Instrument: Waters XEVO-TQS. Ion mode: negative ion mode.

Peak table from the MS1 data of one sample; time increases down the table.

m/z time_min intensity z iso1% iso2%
154.750 2.79 1.6e6 - - -
325.783 2.79 1.3e6 - - -
214.880 2.79 1.2e6 - - -
294.472 2.79 1.1e6 - - -
61.955 2.82 1.2e7 - - -
60.866 2.82 8.5e6 - - -
61.827 2.82 7.6e6 - - -
62.275 2.82 7.5e6 - - -
60.546 2.82 6.8e6 - - -
136.371 2.82 6.7e6 - - -
61.186 2.82 6.3e6 - - -
95.257 2.82 5.0e6 - - -
61.315 2.82 4.8e6 - - -
61.379 2.82 3.7e6 - - -
339.101 2.82 3.0e6 - - -
154.814 2.82 2.8e6 - - -
136.691 2.82 2.2e6 - - -
133.233 2.82 2.2e6 - - -
147.386 2.82 2.1e6 - - -
135.346 2.82 2.0e6 - - -
233.386 2.82 1.9e6 - - -
296.841 2.82 1.8e6 - - -
254.965 2.82 1.7e6 - - -
213.087 2.82 1.6e6 - - -
62.147 2.85 1.1e7 - - -
136.307 2.85 9.1e6 - - -
311.440 2.85 2.0e6 - - -
297.290 2.85 1.7e6 - - -
194.837 2.85 1.6e6 - - -
313.681 2.85 1.6e6 - - -
283.459 2.85 1.4e6 - - -
325.591 2.89 2.8e6 - - -
313.617 2.89 2.8e6 - - -
169.222 2.89 2.4e6 - - -
310.736 2.89 2.1e6 - - -
314.002 2.89 2.1e6 - - -
296.906 2.89 1.8e6 - - -
296.970 2.89 1.7e6 - - -
313.553 2.89 1.7e6 - - -
203.290 2.92 2.0e6 - - -
203.354 2.92 2.0e6 - - -
283.523 2.92 1.7e6 - - -
154.558 2.92 1.4e6 - - -
207.772 2.92 1.2e6 - - -
172.552 3.06 3.9e6 - - -
194.709 3.06 2.1e6 - - -
313.489 3.06 1.7e6 - - -
310.800 3.09 3.3e6 - - -
154.622 3.09 2.8e6 - - -
313.745 3.09 2.1e6 - - -
136.883 3.09 1.9e6 - - -
116.775 3.09 1.5e6 - - -
62.275 3.13 6.9e6 - - -
95.193 3.13 6.0e6 - - -
136.371 3.13 4.9e6 - - -
94.553 3.13 4.5e6 - - -
147.065 3.13 4.1e6 - - -
147.258 3.13 3.3e6 - - -
146.617 3.13 2.7e6 - - -
255.029 3.13 1.7e6 - - -
132.721 3.13 1.5e6 - - -
283.203 3.13 1.3e6 - - -
292.808 3.13 1.2e6 - - -
325.783 3.13 1.2e6 - - -
306.958 3.13 1.1e6 - - -
61.891 3.16 1.2e7 - - -
61.635 3.16 1.1e7 - - -
61.827 3.16 9.8e6 - - -
61.058 3.16 8.9e6 - - -
61.122 3.16 8.4e6 - - -
62.211 3.16 8.3e6 - - -
60.674 3.16 8.3e6 - - -
60.994 3.16 7.9e6 - - -
60.930 3.16 7.5e6 - - -
61.571 3.16 7.3e6 - - -
61.507 3.16 5.6e6 - - -
61.251 3.16 5.1e6 - - -
60.546 3.16 5.1e6 - - -
61.443 3.16 3.8e6 - - -
61.379 3.16 3.8e6 - - -
173.385 3.16 2.6e6 - - -
60.418 3.16 2.5e6 - - -
310.672 3.16 2.2e6 - - -
168.838 3.16 2.2e6 - - -
169.351 3.16 2.0e6 - - -
339.165 3.16 2.0e6 - - -
292.615 3.16 1.9e6 - - -
117.095 3.16 1.9e6 - - -
283.075 3.16 1.8e6 - - -
766.131 3.16 1.0e6 - - -
62.019 3.19 1.3e7 - - -
62.083 3.19 1.1e7 - - -
61.699 3.19 1.0e7 - - -
61.186 3.19 8.6e6 - - -
60.802 3.19 6.6e6 - - -
61.315 3.19 5.4e6 - - -
60.610 3.19 5.2e6 - - -
95.257 3.19 5.2e6 - - -
62.339 3.19 4.1e6 - - -
95.385 3.19 2.6e6 - - -
311.376 3.19 2.5e6 - - -
328.792 3.19 2.2e6 - - -
195.221 3.19 1.8e6 - - -
283.587 3.19 1.7e6 - - -
155.262 3.19 1.5e6 - - -
155.326 3.19 1.5e6 - - -
96.730 3.19 1.5e6 - - -
293.000 3.19 1.4e6 - - -
123.627 3.19 1.4e6 - - -
212.767 3.19 1.3e6 - - -
297.034 3.19 1.3e6 - - -
135.218 3.23 2.7e6 - - -
147.322 3.23 2.1e6 - - -
283.011 3.23 1.7e6 - - -
255.157 3.23 1.6e6 - - -
204.186 3.26 2.1e6 - - -
195.029 3.26 1.8e6 - - -
155.198 3.26 1.8e6 - - -
339.357 3.26 1.5e6 - - -
136.755 3.26 1.4e6 - - -
297.418 3.26 1.1e6 - - -
212.639 3.30 1.7e6 - - -
146.873 3.36 2.9e6 - - -
147.130 3.36 2.7e6 - - -
255.349 3.36 1.8e6 - - -
293.128 3.36 1.4e6 - - -
296.713 3.40 2.8e6 - - -
146.809 3.40 2.6e6 - - -
338.717 3.40 1.9e6 - - -
96.986 3.40 1.5e6 - - -
173.065 3.43 4.5e6 - - -
147.194 3.43 3.2e6 - - -
172.424 3.43 2.4e6 - - -
328.920 3.43 2.0e6 - - -
134.450 3.43 1.9e6 - - -
218.914 3.43 1.7e6 - - -
146.489 3.43 1.7e6 - - -
96.858 3.43 1.5e6 - - -
136.371 3.47 5.5e6 - - -
155.006 3.47 2.1e6 - - -
335.067 3.47 2.0e6 - - -
335.323 3.47 1.6e6 - - -
313.681 3.47 1.6e6 - - -
313.425 3.47 1.5e6 - - -
283.331 3.47 1.5e6 - - -
313.745 3.47 1.5e6 - - -
136.563 3.47 1.4e6 - - -
61.186 3.50 7.2e6 - - -
94.809 3.50 7.0e6 - - -
61.058 3.50 5.6e6 - - -
62.339 3.50 5.3e6 - - -
61.443 3.50 5.1e6 - - -
173.321 3.50 4.0e6 - - -
325.655 3.50 2.8e6 - - -
334.747 3.50 2.3e6 - - -
96.794 3.50 2.1e6 - - -
146.553 3.50 1.5e6 - - -
326.743 3.50 1.4e6 - - -
97.050 3.50 1.3e6 - - -
135.026 3.50 1.1e6 - - -
60.866 3.53 7.6e6 - - -
60.738 3.53 7.1e6 - - -
60.930 3.53 7.0e6 - - -
95.321 3.53 4.5e6 - - -
154.750 3.53 2.9e6 - - -
314.194 3.53 2.6e6 - - -
168.582 3.53 2.3e6 - - -
334.875 3.53 2.2e6 - - -
313.809 3.53 2.1e6 - - -
154.878 3.53 2.0e6 - - -
116.775 3.53 1.8e6 - - -
338.973 3.53 1.7e6 - - -
335.131 3.53 1.6e6 - - -
232.681 3.53 1.6e6 - - -
233.130 3.53 1.6e6 - - -
334.939 3.53 1.4e6 - - -
169.351 3.53 1.4e6 - - -
62.019 3.57 1.3e7 - - -
61.699 3.57 1.1e7 - - -
61.827 3.57 1.1e7 - - -
61.571 3.57 9.9e6 - - -
62.083 3.57 9.3e6 - - -
62.147 3.57 9.2e6 - - -
62.211 3.57 8.9e6 - - -
136.307 3.57 7.7e6 - - -
60.994 3.57 7.6e6 - - -
94.937 3.57 6.3e6 - - -
61.251 3.57 6.1e6 - - -
61.507 3.57 5.7e6 - - -
60.674 3.57 5.4e6 - - -
136.435 3.57 4.7e6 - - -
173.257 3.57 4.6e6 - - -
194.837 3.57 3.3e6 - - -
324.695 3.57 2.4e6 - - -
195.157 3.57 2.3e6 - - -
325.719 3.57 2.2e6 - - -
95.385 3.57 2.1e6 - - -
311.504 3.57 1.9e6 - - -
195.093 3.57 1.9e6 - - -
194.773 3.57 1.8e6 - - -
194.645 3.57 1.6e6 - - -
123.819 3.57 1.4e6 - - -
339.101 3.57 1.3e6 - - -
204.122 3.57 1.3e6 - - -
96.666 3.57 1.2e6 - - -
136.243 3.60 9.8e6 - - -
60.610 3.60 6.8e6 - - -
60.546 3.60 5.5e6 - - -
61.315 3.60 5.5e6 - - -
61.379 3.60 4.6e6 - - -
173.385 3.60 3.1e6 - - -
235.179 3.60 1.7e6 - - -
530.793 3.64 2.9e6 - - -
203.930 3.64 1.7e6 - - -
297.098 3.64 1.4e6 - - -
190.867 3.64 1.4e6 - - -
195.029 3.67 2.9e6 - - -
241.006 3.70 1.7e6 - - -
800.637 3.74 1.3e6 - - -
407.034 3.77 6.6e6 - - -
407.290 3.77 5.6e6 - - -
406.842 3.77 4.9e6 - - -
154.750 3.77 1.6e6 - - -
296.777 3.77 1.2e6 - - -
61.122 3.81 7.9e6 - - -
154.942 3.81 3.3e6 - - -
155.070 3.81 2.4e6 - - -
283.075 3.81 2.1e6 - - -
314.130 3.81 2.1e6 - - -
136.499 3.81 1.8e6 - - -
255.093 3.81 1.8e6 - - -
339.293 3.81 1.3e6 - - -
62.275 3.84 7.5e6 - - -
60.738 3.84 7.2e6 - - -
61.186 3.84 6.6e6 - - -
61.507 3.84 6.3e6 - - -
61.443 3.84 4.2e6 - - -
313.874 3.84 2.6e6 - - -
219.170 3.84 2.5e6 - - -
313.681 3.84 2.4e6 - - -
147.322 3.84 2.4e6 - - -
169.222 3.84 2.3e6 - - -
311.568 3.84 2.0e6 - - -
283.331 3.84 1.9e6 - - -
311.312 3.84 1.9e6 - - -
95.385 3.84 1.8e6 - - -
218.786 3.84 1.6e6 - - -
168.518 3.84 1.6e6 - - -
135.282 3.84 1.6e6 - - -
313.809 3.84 1.5e6 - - -
136.883 3.84 1.4e6 - - -
335.195 3.84 1.3e6 - - -
134.962 3.84 1.3e6 - - -
218.978 3.84 1.3e6 - - -
135.218 3.84 1.0e6 - - -
62.019 3.87 1.1e7 - - -
61.635 3.87 1.0e7 - - -
95.129 3.87 6.3e6 - - -
62.339 3.87 5.0e6 - - -
135.346 3.87 2.7e6 - - -
338.909 3.87 2.5e6 - - -
339.037 3.87 2.1e6 - - -
219.042 3.87 2.0e6 - - -
154.558 3.87 2.0e6 - - -
218.658 3.87 1.7e6 - - -
310.736 3.87 1.6e6 - - -
61.955 3.91 1.2e7 - - -
60.994 3.91 1.0e7 - - -
62.211 3.91 9.8e6 - - -
61.058 3.91 9.3e6 - - -
60.930 3.91 9.2e6 - - -
60.802 3.91 8.4e6 - - -
60.866 3.91 7.6e6 - - -
136.435 3.91 4.2e6 - - -
60.418 3.91 2.6e6 - - -
313.553 3.91 1.8e6 - - -
61.891 3.94 1.2e7 - - -
61.827 3.94 1.1e7 - - -
62.147 3.94 1.1e7 - - -
61.763 3.94 1.0e7 - - -
62.083 3.94 1.0e7 - - -
61.699 3.94 1.0e7 - - -
61.571 3.94 8.2e6 - - -
61.251 3.94 8.0e6 - - -
60.610 3.94 5.8e6 - - -
60.546 3.94 5.8e6 - - -
61.379 3.94 5.3e6 - - -
61.315 3.94 4.8e6 - - -
60.482 3.94 3.9e6 - - -
154.494 3.94 2.3e6 - - -
233.130 3.94 2.1e6 - - -
218.850 3.94 1.9e6 - - -
117.095 3.94 1.8e6 - - -
155.262 3.94 1.6e6 - - -
335.131 3.94 1.6e6 - - -
116.967 3.94 1.5e6 - - -
297.354 3.94 1.3e6 - - -
136.371 3.98 6.0e6 - - -
94.489 3.98 4.2e6 - - -
311.248 3.98 3.1e6 - - -
194.965 3.98 2.8e6 - - -
339.229 3.98 1.7e6 - - -
117.159 3.98 1.7e6 - - -
313.361 3.98 1.5e6 - - -
282.947 3.98 1.4e6 - - -
219.234 4.04 2.7e6 - - -
283.011 4.04 1.7e6 - - -
255.285 4.08 2.4e6 - - -
212.895 4.08 1.6e6 - - -
235.819 4.08 1.2e6 - - -
283.203 4.08 1.1e6 - - -
168.646 4.11 2.0e6 - - -
232.553 4.11 1.6e6 - - -
195.093 4.15 2.2e6 - - -
203.994 4.15 2.1e6 - - -
334.811 4.15 2.1e6 - - -
232.809 4.15 1.9e6 - - -
136.499 4.18 3.0e6 - - -
313.489 4.18 2.6e6 - - -
194.709 4.18 2.2e6 - - -
255.093 4.18 2.2e6 - - -
147.322 4.18 2.1e6 - - -
155.326 4.18 1.9e6 - - -
194.901 4.18 1.9e6 - - -
194.581 4.18 1.6e6 - - -
334.555 4.18 1.4e6 - - -
61.955 4.21 1.3e7 - - -
61.827 4.21 1.1e7 - - -
62.275 4.21 8.2e6 - - -
61.507 4.21 7.4e6 - - -
95.193 4.21 6.5e6 - - -
339.165 4.21 2.3e6 - - -
146.489 4.21 1.9e6 - - -
339.293 4.21 1.7e6 - - -
96.922 4.21 1.6e6 - - -
61.635 4.25 1.0e7 - - -
62.147 4.25 9.8e6 - - -
61.699 4.25 9.5e6 - - -
60.802 4.25 7.3e6 - - -
60.866 4.25 6.6e6 - - -
60.674 4.25 6.0e6 - - -
60.930 4.25 5.9e6 - - -
61.315 4.25 4.2e6 - - -
155.134 4.25 2.2e6 - - -
311.440 4.25 2.1e6 - - -
310.672 4.25 2.0e6 - - -
154.622 4.25 1.8e6 - - -
255.221 4.25 1.8e6 - - -
96.986 4.25 1.5e6 - - -
96.666 4.25 1.3e6 - - -
195.285 4.25 1.2e6 - - -
61.891 4.28 1.1e7 - - -
296.649 4.28 1.0e7 - - -
61.571 4.28 1.0e7 - - -
297.034 4.28 7.7e6 - - -
62.211 4.28 7.1e6 - - -
60.610 4.28 6.7e6 - - -
95.065 4.28 5.7e6 - - -
297.226 4.28 5.2e6 - - -
62.339 4.28 4.5e6 - - -
173.321 4.28 4.4e6 - - -
297.290 4.28 3.3e6 - - -
325.591 4.28 2.4e6 - - -
219.106 4.28 1.8e6 - - -
136.371 4.32 8.8e6 - - -
136.307 4.32 8.8e6 - - -
296.906 4.32 8.3e6 - - -
61.122 4.32 7.0e6 - - -
172.745 4.32 6.2e6 - - -
173.129 4.32 4.8e6 - - -
172.616 4.32 4.8e6 - - -
297.162 4.32 4.7e6 - - -
297.354 4.32 3.8e6 - - -
310.800 4.32 2.8e6 - - -
146.617 4.32 2.7e6 - - -
173.449 4.32 2.4e6 - - -
313.874 4.32 2.0e6 - - -
311.376 4.32 2.0e6 - - -
339.101 4.32 2.0e6 - - -
97.114 4.32 1.9e6 - - -
136.627 4.32 1.8e6 - - -
97.050 4.32 1.8e6 - - -
95.385 4.32 1.7e6 - - -
218.914 4.32 1.5e6 - - -
314.066 4.32 1.4e6 - - -
146.553 4.35 2.9e6 - - -
195.157 4.35 2.8e6 - - -
94.425 4.35 2.2e6 - - -
218.850 4.35 1.9e6 - - -
514.275 4.35 1.8e6 - - -
126.061 4.35 1.8e6 - - -
136.947 4.35 1.7e6 - - -
283.075 4.38 1.7e6 - - -
514.403 4.38 1.7e6 - - -
212.895 4.45 1.5e6 - - -
283.523 4.52 2.3e6 - - -
154.750 4.52 1.8e6 - - -
61.186 4.55 5.7e6 - - -
313.617 4.55 2.3e6 - - -
155.262 4.55 1.9e6 - - -
